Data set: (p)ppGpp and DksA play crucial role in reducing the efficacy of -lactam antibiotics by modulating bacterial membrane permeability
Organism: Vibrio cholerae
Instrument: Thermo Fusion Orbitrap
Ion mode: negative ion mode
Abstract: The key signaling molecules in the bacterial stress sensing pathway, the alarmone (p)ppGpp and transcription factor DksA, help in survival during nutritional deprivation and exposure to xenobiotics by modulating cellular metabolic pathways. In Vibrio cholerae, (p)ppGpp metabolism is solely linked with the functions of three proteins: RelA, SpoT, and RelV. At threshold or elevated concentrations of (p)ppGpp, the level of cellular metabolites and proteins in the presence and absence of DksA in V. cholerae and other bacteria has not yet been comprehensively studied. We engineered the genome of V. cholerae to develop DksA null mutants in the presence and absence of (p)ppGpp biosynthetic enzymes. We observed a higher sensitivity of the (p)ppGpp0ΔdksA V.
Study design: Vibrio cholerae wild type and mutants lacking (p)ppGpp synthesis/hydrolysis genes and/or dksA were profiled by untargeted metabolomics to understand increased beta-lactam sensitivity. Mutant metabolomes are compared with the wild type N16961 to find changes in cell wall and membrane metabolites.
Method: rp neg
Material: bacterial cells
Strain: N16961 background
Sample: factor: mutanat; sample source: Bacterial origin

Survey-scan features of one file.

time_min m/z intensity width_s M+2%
12.79 238.937 5.2e3 87 -
12.79 718.856 3.9e3 18 -
12.79 142.975 3.8e3 16 -
12.79 133.014 3.6e3 30 -
12.79 150.947 2.7e3 19 -
12.79 292.959 2.6e3 30 -
12.82 136.863 1.6e4 35 -
12.82 365.886 4.9e3 25 -
12.85 270.971 1.2e4 50 -
12.85 114.990 8.0e3 16 -
12.85 320.953 5.7e3 53 -
12.85 156.066 3.2e3 16 -
12.87 136.910 4.0e3 35 -
12.87 181.947 3.4e3 23 -
12.87 435.906 2.6e3 7 -
12.90 134.047 3.1e4 75 -
12.90 192.993 2.4e4 53 -
12.90 596.166 8.2e3 27 -
12.90 219.952 5.1e3 78 -
12.90 482.900 3.7e3 18 -
12.90 130.979 3.3e3 12 -
12.90 131.980 2.9e3 25 -
12.90 226.995 2.6e3 14 -
12.96 460.856 4.1e3 35 -
12.96 112.023 3.5e3 14 -
12.99 177.040 4.0e3 32 -
12.99 155.071 3.6e3 20 -
12.99 185.118 3.4e3 16 -
12.99 90.774 3.3e3 18 -
12.99 91.055 3.3e3 25 -
13.02 91.014 1.4e4 9 -
13.02 438.584 8.8e3 52 -
13.02 298.944 3.7e3 16 -
13.02 200.965 3.7e3 9 -
13.02 378.897 3.6e3 11 -
13.02 380.900 3.5e3 21 -
13.02 150.947 3.1e3 18 -
13.02 203.937 2.6e3 16 -
13.05 82.972 2.7e4 21 -
13.05 152.925 3.4e3 9 -
13.05 162.893 3.1e3 23 -
13.05 141.019 3.0e3 30 -
13.05 241.899 2.9e3 21 -
13.08 90.995 9.4e3 27 -
13.08 167.973 4.4e3 27 -
13.08 297.901 3.5e3 19 -
13.08 171.831 3.1e3 23 -
13.11 174.829 6.2e3 50 -
13.14 595.664 1.4e4 84 -
13.14 127.076 3.1e3 14 -
13.14 527.872 3.0e3 18 -
13.17 103.040 1.2e4 105 -
13.17 426.023 4.7e3 29 -
13.17 204.993 4.6e3 55 -
13.17 285.943 4.1e3 22 -
13.17 307.896 3.2e3 7 -
13.17 440.912 3.0e3 16 -
13.17 233.861 2.5e3 22 -
13.20 318.930 3.7e3 14 -
13.20 181.938 3.7e3 16 -
13.20 122.988 3.7e3 12 -
13.20 507.876 3.5e3 18 -
13.23 159.982 3.9e3 45 -
13.23 444.890 2.8e3 13 -
13.26 364.935 4.7e3 45 -
13.26 194.856 4.2e3 36 -
13.26 218.932 3.7e3 22 -
13.29 394.891 3.1e4 7 -
13.29 102.949 2.7e4 7 -
13.29 216.877 2.5e4 7 -
13.29 191.855 2.3e4 7 -
13.29 170.871 2.1e4 7 -
13.29 224.909 1.8e4 11 -
13.29 136.910 1.7e4 11 -
13.29 275.906 1.5e4 7 -
13.29 163.929 1.3e4 11 -
13.29 141.868 1.3e4 9 -
13.29 185.866 1.3e4 11 -
13.29 172.868 1.2e4 7 -
13.29 307.856 1.1e4 11 -
13.29 143.865 8.4e3 11 -
13.29 248.887 5.9e3 18 -
13.29 158.847 5.5e3 39 -
13.29 160.844 5.0e3 16 -
13.29 132.030 3.5e3 32 -
13.29 88.012 3.4e3 13 -
13.29 221.903 3.3e3 18 -
13.29 206.922 2.7e3 18 -
13.32 90.992 1.3e4 13 -
13.32 186.934 7.5e3 14 -
13.32 235.909 3.9e3 20 -
13.32 222.985 3.8e3 7 -
13.32 306.944 2.5e3 16 -
13.35 132.868 3.3e4 16 -
13.35 193.952 2.3e3 18 -
13.38 606.075 4.4e3 41 -
13.38 179.035 3.5e3 20 -
13.38 203.886 3.4e3 16 -
13.38 157.863 2.8e3 36 -
13.38 364.896 2.5e3 14 -
13.41 91.014 1.7e4 18 -
13.41 280.941 6.1e3 27 -
13.41 143.108 3.7e3 75 -
13.41 459.875 3.7e3 34 -
13.41 307.896 3.2e3 11 -
13.41 226.995 2.7e3 12 -
13.41 359.871 2.6e3 19 -
13.44 269.212 3.4e3 12 -
13.44 229.964 3.1e3 14 -
13.44 402.995 2.5e3 16 -
13.47 482.900 3.7e3 18 -
13.47 314.953 3.3e3 27 -
13.47 92.010 2.4e3 20 -
13.50 378.897 3.3e3 18 -
13.50 317.893 3.0e3 11 -
13.53 155.071 4.5e3 28 -
13.53 536.884 3.7e3 12 -
13.53 74.025 2.7e3 36 -
13.53 554.891 2.7e3 16 -
13.56 90.993 1.4e4 32 -
13.56 91.235 7.9e3 16 -
13.56 431.902 3.5e3 11 -
13.56 237.908 3.5e3 27 -
13.56 266.851 3.0e3 14 -
13.56 330.899 2.7e3 19 -
13.56 208.942 2.7e3 30 -
13.59 250.145 3.6e3 50 -
13.62 344.912 4.8e3 19 -
13.62 599.871 3.3e3 18 -
13.62 112.004 3.2e3 21 -
13.62 318.930 3.1e3 23 -
13.62 436.877 3.1e3 16 -
13.62 76.012 3.0e3 18 -
13.62 321.905 2.5e3 21 -
13.65 217.850 3.8e3 39 -
13.65 181.947 3.3e3 27 -
13.68 114.990 6.9e3 18 -
13.68 212.929 4.4e3 16 -
13.71 387.115 3.9e3 14 -
13.71 177.040 3.2e3 27 -
13.71 146.944 2.7e3 16 -
13.74 95.025 3.0e3 14 -
13.77 535.586 4.6e3 32 -
13.77 240.903 3.5e3 30 -
13.77 426.023 3.0e3 16 -
13.79 199.887 3.3e3 19 -
13.79 123.020 3.2e3 12 -
13.79 343.867 2.5e3 11 -
13.82 320.886 3.8e3 11 -
13.85 136.892 2.9e3 16 -
13.85 262.912 2.9e3 25 -
13.88 208.937 9.8e3 7 -
